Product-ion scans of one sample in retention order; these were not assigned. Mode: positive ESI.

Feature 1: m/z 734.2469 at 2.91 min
m/z 616.1748 (100.0)
m/z 638.1544 (32.0)
m/z 674.2277 (21.6)
m/z 734.2445 (12.3)
m/z 594.1662 (4.9)
m/z 521.1394 (3.4)
m/z 617.1810 (2.8)
m/z 656.1710 (2.8)

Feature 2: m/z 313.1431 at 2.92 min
m/z 149.0228 (100.0)
m/z 91.0555 (90.6)
m/z 313.1474 (49.0)
m/z 205.0862 (24.5)
m/z 239.0681 (8.2)
m/z 271.1242 (5.9)
m/z 253.0956 (5.7)
m/z 121.0313 (4.9)
m/z 296.2284 (3.1)
m/z 296.1993 (3.1)

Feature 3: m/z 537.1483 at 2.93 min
m/z 371.0981 (100.0)
m/z 211.0164 (54.3)
m/z 355.0709 (50.9)
m/z 269.1380 (47.7)
m/z 403.2171 (41.7)
m/z 481.1634 (31.9)
m/z 281.0415 (27.8)
m/z 281.0605 (27.8)
m/z 355.0847 (23.5)
m/z 269.1258 (20.4)

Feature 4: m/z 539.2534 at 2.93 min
m/z 539.2594 (100.0)
m/z 522.4209 (64.7)
m/z 184.0743 (23.2)
m/z 504.4169 (19.1)
m/z 159.0810 (17.3)
m/z 185.0728 (11.7)
m/z 104.1099 (8.8)
m/z 521.3664 (8.0)
m/z 521.3885 (6.9)
m/z 231.0742 (5.8)

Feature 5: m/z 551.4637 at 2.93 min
m/z 534.2816 (100.0)
m/z 551.4666 (69.1)
m/z 533.4515 (38.4)
m/z 497.4259 (37.9)
m/z 515.4443 (25.7)
m/z 120.0906 (12.4)
m/z 417.3769 (8.4)
m/z 534.1295 (7.1)
m/z 533.4781 (7.1)
m/z 533.2784 (7.1)

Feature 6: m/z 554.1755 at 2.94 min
m/z 371.1011 (100.0)
m/z 355.0705 (68.9)
m/z 223.0625 (28.8)
m/z 554.1719 (24.8)
m/z 281.0511 (21.3)
m/z 266.9979 (18.2)
m/z 207.0331 (9.8)
m/z 537.1507 (9.6)
m/z 297.0828 (5.2)
m/z 519.1382 (5.2)

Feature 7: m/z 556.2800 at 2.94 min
m/z 373.0979 (100.0)
m/z 357.0686 (64.2)
m/z 539.2522 (54.4)
m/z 371.1037 (35.2)
m/z 355.0699 (21.7)
m/z 372.0995 (20.8)
m/z 356.0699 (15.9)
m/z 223.0621 (15.8)
m/z 283.0489 (14.2)
m/z 225.0629 (13.2)

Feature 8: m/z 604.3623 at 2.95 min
m/z 604.3588 (100.0)
m/z 531.2708 (25.3)
m/z 74.0994 (19.5)
m/z 587.3312 (12.0)
m/z 436.1649 (3.9)
m/z 119.0857 (3.0)
m/z 397.2050 (3.0)
m/z 229.0071 (2.5)
m/z 324.2841 (1.7)
m/z 435.1500 (1.5)

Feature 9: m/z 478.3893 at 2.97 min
m/z 88.1134 (100.0)
m/z 461.2750 (8.3)
m/z 88.0730 (6.7)
m/z 351.2742 (4.9)
m/z 177.1296 (3.4)
m/z 135.0843 (3.0)
m/z 371.0883 (2.5)
m/z 297.1313 (2.2)

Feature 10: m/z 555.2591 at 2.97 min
m/z 555.2590 (100.0)
m/z 372.0999 (69.9)
m/z 356.0679 (48.0)
m/z 371.0980 (27.3)
m/z 355.0698 (20.5)
m/z 282.0499 (11.4)
m/z 223.0629 (10.9)
m/z 224.0653 (9.7)
m/z 281.0516 (8.6)
m/z 267.0003 (7.6)

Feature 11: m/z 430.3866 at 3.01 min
m/z 430.3888 (100.0)
m/z 311.2918 (60.4)
m/z 88.1135 (7.0)
m/z 413.3035 (4.8)
m/z 395.3082 (4.7)
m/z 349.2683 (3.6)
m/z 102.1317 (3.2)
m/z 345.2586 (2.9)
m/z 395.3501 (2.3)
m/z 100.1111 (2.0)

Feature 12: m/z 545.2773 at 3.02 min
m/z 435.1671 (100.0)
m/z 545.2760 (43.7)
m/z 229.0004 (35.4)
m/z 183.0403 (14.4)
m/z 379.1072 (10.2)
m/z 165.0318 (4.3)
m/z 361.0992 (2.7)
m/z 527.4088 (2.3)
m/z 485.1048 (2.1)

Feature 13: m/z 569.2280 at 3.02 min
m/z 569.2275 (100.0)
m/z 534.4465 (8.9)
m/z 534.4728 (6.5)
m/z 516.4542 (5.1)
m/z 551.4570 (3.8)
m/z 509.3192 (3.7)
m/z 431.1816 (2.5)
m/z 552.4485 (1.9)
m/z 525.1794 (1.9)
m/z 507.1810 (1.8)

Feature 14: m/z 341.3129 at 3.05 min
m/z 323.2249 (100.0)
m/z 59.0632 (18.2)
m/z 152.0590 (4.1)
m/z 85.0674 (3.3)
m/z 229.0413 (2.9)
m/z 165.0673 (2.5)
m/z 247.0584 (2.2)
m/z 102.0896 (2.1)
m/z 88.1147 (2.0)

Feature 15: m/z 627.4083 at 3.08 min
m/z 567.3704 (100.0)
m/z 219.1758 (80.8)
m/z 610.4139 (28.8)
m/z 432.3901 (24.6)
m/z 434.3905 (21.6)
m/z 166.0938 (18.6)
m/z 59.0633 (15.4)
m/z 609.4071 (14.6)
m/z 610.3957 (14.2)
m/z 567.2359 (14.1)

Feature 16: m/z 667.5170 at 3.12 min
m/z 667.5156 (100.0)
m/z 323.2238 (47.9)
m/z 607.4941 (41.3)
m/z 309.2086 (21.4)
m/z 383.2466 (6.8)
m/z 341.2354 (1.9)

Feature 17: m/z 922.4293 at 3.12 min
m/z 922.4282 (100.0)
m/z 638.1568 (78.3)
m/z 594.1669 (10.6)
m/z 656.1677 (7.8)
m/z 521.1389 (4.9)

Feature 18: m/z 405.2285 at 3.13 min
m/z 323.2246 (100.0)
m/z 405.2310 (42.5)
m/z 364.2518 (12.0)
m/z 345.2195 (5.7)
m/z 341.2324 (3.5)

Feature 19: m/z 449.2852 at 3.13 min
m/z 367.2823 (100.0)
m/z 449.2856 (35.2)
m/z 389.2565 (27.0)
m/z 315.2238 (8.8)
m/z 307.2557 (7.1)
m/z 104.9921 (4.9)
m/z 407.2539 (3.9)
m/z 408.2999 (3.0)
m/z 59.0626 (3.0)
m/z 372.1003 (2.5)

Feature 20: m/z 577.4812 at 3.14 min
m/z 577.4745 (100.0)
m/z 559.4682 (52.1)
m/z 405.3728 (9.0)
m/z 523.4528 (6.8)
m/z 463.3737 (6.6)
m/z 517.3403 (6.4)
m/z 391.3561 (4.7)
m/z 293.2491 (4.0)
m/z 541.4672 (3.3)
m/z 435.3461 (3.2)

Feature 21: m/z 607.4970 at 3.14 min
m/z 323.2254 (100.0)
m/z 607.4943 (81.5)
m/z 547.2843 (2.1)

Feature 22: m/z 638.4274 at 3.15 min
m/z 638.4279 (100.0)
m/z 59.0635 (27.5)
m/z 621.3129 (12.6)
m/z 582.2376 (3.5)
m/z 582.2535 (2.2)
m/z 294.2066 (2.1)
m/z 621.2635 (1.9)
m/z 470.0997 (1.3)
m/z 621.4472 (1.1)
m/z 526.1798 (1.0)

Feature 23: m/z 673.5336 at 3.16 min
m/z 329.2421 (100.0)
m/z 673.5317 (44.9)
m/z 367.2813 (16.7)
m/z 613.4991 (5.3)
m/z 389.2617 (5.0)

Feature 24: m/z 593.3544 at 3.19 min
m/z 363.1716 (100.0)
m/z 419.2314 (68.4)
m/z 576.4677 (59.5)
m/z 475.3011 (58.1)
m/z 558.4520 (40.3)
m/z 307.1087 (36.9)
m/z 339.2480 (27.9)
m/z 540.4504 (20.3)
m/z 251.0423 (16.0)
m/z 537.2782 (15.6)

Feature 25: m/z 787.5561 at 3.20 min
m/z 787.5537 (100.0)
m/z 443.2647 (90.4)
m/z 727.5395 (32.9)
m/z 309.2102 (18.4)
m/z 667.5166 (9.8)
m/z 383.2468 (8.0)
m/z 653.4998 (5.7)
m/z 635.4958 (4.5)
m/z 443.3472 (3.7)
m/z 443.3119 (3.6)

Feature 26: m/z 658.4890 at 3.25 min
m/z 658.4816 (100.0)
m/z 617.1769 (79.8)
m/z 623.4472 (20.6)
m/z 385.2207 (17.2)
m/z 367.2127 (8.6)
m/z 483.3694 (8.4)
m/z 453.3552 (7.7)
m/z 227.1271 (6.4)
m/z 473.2606 (5.6)
m/z 558.1680 (5.0)

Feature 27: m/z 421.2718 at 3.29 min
m/z 421.2706 (100.0)
m/z 169.0254 (72.2)
m/z 113.0015 (17.9)
m/z 326.0424 (7.3)
m/z 361.2380 (6.2)
m/z 338.9649 (6.1)
m/z 338.1946 (6.1)
m/z 314.0063 (6.0)
m/z 256.9998 (5.4)
m/z 404.1471 (4.1)

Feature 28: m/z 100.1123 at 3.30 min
m/z 55.0577 (100.0)
m/z 100.1136 (94.9)
m/z 83.0872 (77.8)
m/z 53.0428 (3.3)
m/z 58.0703 (2.8)
m/z 59.0637 (2.6)

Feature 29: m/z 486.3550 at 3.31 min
m/z 486.3589 (100.0)
m/z 88.1129 (27.0)
m/z 399.2379 (11.8)
m/z 433.3681 (7.6)
m/z 355.2679 (5.2)
m/z 468.2779 (3.9)
m/z 469.3887 (3.0)
m/z 433.4084 (2.8)
m/z 100.1146 (2.3)
m/z 451.3782 (1.9)

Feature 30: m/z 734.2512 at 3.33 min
m/z 616.1741 (100.0)
m/z 638.1552 (36.7)
m/z 674.2300 (21.2)
m/z 734.2515 (8.3)
m/z 594.1678 (5.9)
m/z 521.1365 (3.9)
m/z 656.1644 (3.1)
m/z 617.1738 (2.4)

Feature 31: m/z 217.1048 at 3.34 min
m/z 217.1065 (100.0)
m/z 98.9763 (30.2)
m/z 158.0139 (15.1)
m/z 158.0853 (1.6)

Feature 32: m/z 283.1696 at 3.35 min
m/z 283.1693 (100.0)
m/z 114.9598 (28.1)
m/z 121.0663 (22.5)
m/z 227.1087 (11.7)
m/z 267.1372 (10.7)
m/z 239.1027 (10.7)
m/z 227.0866 (7.8)
m/z 241.1186 (6.4)
m/z 162.9885 (5.7)
m/z 171.0292 (4.5)

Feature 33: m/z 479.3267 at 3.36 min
m/z 88.1126 (100.0)
m/z 479.3259 (22.3)
m/z 89.1160 (20.9)
m/z 59.0627 (10.6)
m/z 88.0768 (7.0)
m/z 405.3420 (5.0)

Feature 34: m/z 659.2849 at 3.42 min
m/z 659.2865 (100.0)
m/z 618.1790 (16.9)
m/z 617.1818 (4.4)
m/z 617.1509 (2.8)
m/z 553.2507 (1.7)
m/z 616.1835 (1.6)
m/z 618.2194 (0.8)
m/z 621.4371 (0.6)

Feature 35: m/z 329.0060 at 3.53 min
m/z 329.0047 (100.0)
m/z 98.9846 (63.1)
m/z 174.9922 (38.5)
m/z 252.9996 (34.6)
m/z 176.9886 (16.3)
m/z 247.0032 (11.5)
m/z 312.2918 (10.6)
m/z 251.0025 (10.3)
m/z 162.9280 (10.0)
m/z 255.1216 (7.1)

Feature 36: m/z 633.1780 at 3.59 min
m/z 616.1758 (100.0)
m/z 633.1780 (55.8)
m/z 571.1750 (19.0)
m/z 498.1493 (14.1)
m/z 615.1628 (7.8)
m/z 557.1633 (5.9)
m/z 555.1451 (5.5)
m/z 560.1473 (4.3)
m/z 573.1516 (2.2)

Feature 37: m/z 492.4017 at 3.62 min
m/z 102.1280 (100.0)
m/z 492.4030 (75.7)
m/z 475.2976 (62.7)
m/z 363.1721 (36.9)
m/z 419.2332 (25.3)
m/z 307.1057 (17.3)
m/z 251.0455 (10.2)
m/z 433.2745 (8.0)
m/z 101.1147 (5.1)
m/z 100.1151 (4.8)

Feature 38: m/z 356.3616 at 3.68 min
m/z 59.0632 (100.0)
m/z 356.3600 (86.8)
m/z 339.3253 (49.4)
m/z 227.1267 (22.7)
m/z 88.1126 (14.3)
m/z 298.3096 (11.4)
m/z 339.1975 (9.7)
m/z 339.2477 (9.1)
m/z 339.2870 (9.1)
m/z 253.1402 (8.4)

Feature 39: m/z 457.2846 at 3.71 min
m/z 457.2831 (100.0)
m/z 401.2274 (48.3)
m/z 323.2249 (29.2)
m/z 345.1602 (24.5)
m/z 397.2953 (14.5)
m/z 88.1131 (5.6)
m/z 416.2826 (5.6)
m/z 397.2548 (4.4)
m/z 59.0629 (3.1)
m/z 289.0888 (2.9)

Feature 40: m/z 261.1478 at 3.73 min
m/z 98.9764 (100.0)
m/z 159.9988 (42.7)
m/z 158.9972 (32.5)
m/z 160.0377 (25.8)
m/z 200.9660 (23.2)
m/z 219.0553 (20.8)
m/z 99.9788 (18.5)
m/z 201.0586 (17.9)
m/z 140.0029 (17.5)
m/z 220.0591 (10.4)

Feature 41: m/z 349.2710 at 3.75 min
m/z 349.2681 (100.0)
m/z 331.9565 (4.8)
m/z 314.9275 (4.2)
m/z 314.2693 (4.0)
m/z 331.9981 (3.8)
m/z 272.9817 (3.0)
m/z 286.8879 (2.7)
m/z 254.9096 (2.6)
m/z 262.1566 (2.2)
m/z 253.9987 (2.2)

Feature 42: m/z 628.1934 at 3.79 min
m/z 371.1010 (100.0)
m/z 355.0697 (87.2)
m/z 628.1921 (71.8)
m/z 445.1197 (26.8)
m/z 223.0633 (24.3)
m/z 281.0506 (19.5)
m/z 266.9986 (19.0)
m/z 341.0175 (17.2)
m/z 429.0885 (15.3)
m/z 593.1566 (8.1)

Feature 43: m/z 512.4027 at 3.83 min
m/z 327.1984 (100.0)
m/z 477.3773 (54.5)
m/z 421.3661 (51.5)
m/z 467.3726 (36.0)
m/z 495.3694 (29.3)
m/z 379.3534 (22.7)
m/z 449.3613 (21.7)
m/z 133.0871 (20.4)
m/z 495.3944 (18.3)
m/z 177.1097 (13.2)

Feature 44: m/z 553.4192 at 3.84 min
m/z 553.4139 (100.0)
m/z 535.4666 (7.2)
m/z 517.4407 (6.0)
m/z 59.0623 (5.1)
m/z 518.4589 (5.0)
m/z 493.3169 (4.7)
m/z 163.0813 (4.5)
m/z 493.3498 (3.5)
m/z 536.3342 (2.5)
m/z 255.2291 (2.1)

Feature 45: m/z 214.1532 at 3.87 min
m/z 214.1526 (100.0)
m/z 197.1287 (83.7)
m/z 155.0799 (35.5)
m/z 113.0360 (34.1)
m/z 127.0856 (27.5)
m/z 85.0416 (21.2)
m/z 131.0795 (11.3)
m/z 113.9501 (10.5)
m/z 127.0336 (9.3)
m/z 172.9841 (8.2)

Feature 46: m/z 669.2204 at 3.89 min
m/z 669.2129 (100.0)
m/z 616.1744 (42.7)
m/z 59.0633 (16.1)
m/z 639.1607 (7.9)
m/z 219.1714 (7.6)
m/z 609.3382 (5.1)
m/z 566.4752 (5.0)
m/z 652.1486 (2.7)
m/z 639.1744 (2.6)
m/z 639.1494 (1.3)

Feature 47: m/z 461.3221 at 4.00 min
m/z 461.3191 (100.0)
m/z 417.3375 (22.8)
m/z 444.2335 (3.4)
m/z 443.3860 (3.4)
m/z 419.3536 (2.6)
m/z 120.0828 (2.5)
m/z 373.3077 (2.3)
m/z 89.1209 (2.1)
m/z 88.1152 (2.1)
m/z 444.3287 (1.4)

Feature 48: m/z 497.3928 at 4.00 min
m/z 497.3962 (100.0)
m/z 415.2665 (24.4)
m/z 59.0627 (18.6)
m/z 283.1757 (15.7)
m/z 462.3952 (15.1)
m/z 415.2859 (12.5)
m/z 284.1682 (10.3)
m/z 414.2713 (5.3)
m/z 133.0822 (4.0)
m/z 462.3618 (3.8)

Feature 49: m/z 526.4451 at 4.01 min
m/z 526.4391 (100.0)
m/z 88.1131 (59.3)
m/z 341.1768 (24.5)
m/z 491.4359 (16.4)
m/z 473.4310 (13.9)
m/z 133.0874 (11.6)
m/z 327.2056 (11.0)
m/z 509.4378 (8.3)
m/z 413.2607 (6.0)
m/z 295.1721 (4.5)

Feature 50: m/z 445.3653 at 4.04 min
m/z 427.3560 (100.0)
m/z 165.0942 (41.4)
m/z 428.3705 (36.7)
m/z 409.3502 (15.9)
m/z 403.3583 (15.8)
m/z 331.2633 (10.7)
m/z 205.1200 (8.5)
m/z 385.3402 (7.7)
m/z 316.1938 (7.0)
m/z 207.0985 (5.7)

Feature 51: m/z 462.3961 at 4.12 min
m/z 444.3796 (100.0)
m/z 462.3938 (81.4)
m/z 427.3556 (26.0)
m/z 445.1169 (24.2)
m/z 445.3669 (14.0)
m/z 165.0902 (13.0)
m/z 341.0205 (12.5)
m/z 203.1068 (10.1)
m/z 151.0757 (8.9)
m/z 166.0902 (7.8)

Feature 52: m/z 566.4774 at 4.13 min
m/z 369.3503 (100.0)
m/z 566.4700 (73.8)
m/z 88.1131 (21.7)
m/z 479.3745 (5.0)
m/z 548.3728 (4.4)
m/z 147.1159 (2.9)
m/z 259.2439 (2.6)
m/z 257.2270 (2.4)
m/z 243.2139 (2.3)
m/z 161.1325 (2.2)

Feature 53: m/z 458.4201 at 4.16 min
m/z 88.1132 (100.0)
m/z 458.4190 (78.0)
m/z 398.2907 (10.9)
m/z 423.3244 (6.7)
m/z 441.3241 (6.1)
m/z 88.0771 (4.8)
m/z 417.2801 (3.7)
m/z 132.1395 (2.7)
m/z 165.0875 (2.5)
m/z 423.4214 (2.2)

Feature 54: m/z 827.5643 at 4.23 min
m/z 827.5600 (100.0)
m/z 100.1134 (7.3)
m/z 437.1935 (3.5)
m/z 184.0696 (2.1)
m/z 616.1813 (1.8)
m/z 767.3578 (1.6)
m/z 767.4712 (1.6)
m/z 764.3366 (1.4)
m/z 809.5577 (1.2)
m/z 437.3022 (1.2)

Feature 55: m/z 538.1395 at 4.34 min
m/z 281.0498 (100.0)
m/z 223.0626 (96.7)
m/z 521.1142 (49.9)
m/z 538.1389 (48.7)
m/z 207.0316 (47.1)
m/z 297.0824 (16.3)
m/z 503.1007 (15.3)
m/z 397.3655 (15.0)
m/z 299.0634 (13.8)
m/z 191.0020 (5.0)

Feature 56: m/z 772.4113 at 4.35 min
m/z 699.3165 (100.0)
m/z 755.3773 (48.6)
m/z 772.4089 (47.2)
m/z 579.2617 (14.3)
m/z 643.2636 (7.6)
m/z 535.1967 (6.9)
m/z 184.0718 (6.5)
m/z 523.2089 (4.5)
m/z 755.4641 (3.4)
m/z 197.0783 (3.0)

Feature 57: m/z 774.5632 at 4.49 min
m/z 774.5576 (100.0)
m/z 756.5490 (82.4)
m/z 184.0724 (21.3)

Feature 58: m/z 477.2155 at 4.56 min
m/z 417.1580 (100.0)
m/z 335.1769 (57.9)
m/z 361.0961 (38.4)
m/z 279.1145 (28.5)
m/z 271.2050 (18.5)
m/z 223.0511 (16.2)
m/z 305.0337 (14.9)
m/z 215.1427 (10.1)
m/z 477.2156 (7.2)
m/z 243.1741 (4.3)

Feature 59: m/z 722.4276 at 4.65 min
m/z 621.3085 (100.0)
m/z 722.4207 (82.0)
m/z 102.1287 (17.4)
m/z 509.1842 (7.7)
m/z 565.2428 (6.4)
m/z 433.1512 (2.2)

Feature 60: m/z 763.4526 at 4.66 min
m/z 143.1543 (100.0)
m/z 703.2988 (73.5)
m/z 143.1178 (65.7)
m/z 643.2899 (21.6)
m/z 616.1766 (21.6)
m/z 722.2578 (14.9)
m/z 621.3105 (9.5)
m/z 721.3135 (7.2)
m/z 622.3181 (3.4)
m/z 143.0818 (3.0)

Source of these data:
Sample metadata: method: positive mode; run type: pooled QC
Project: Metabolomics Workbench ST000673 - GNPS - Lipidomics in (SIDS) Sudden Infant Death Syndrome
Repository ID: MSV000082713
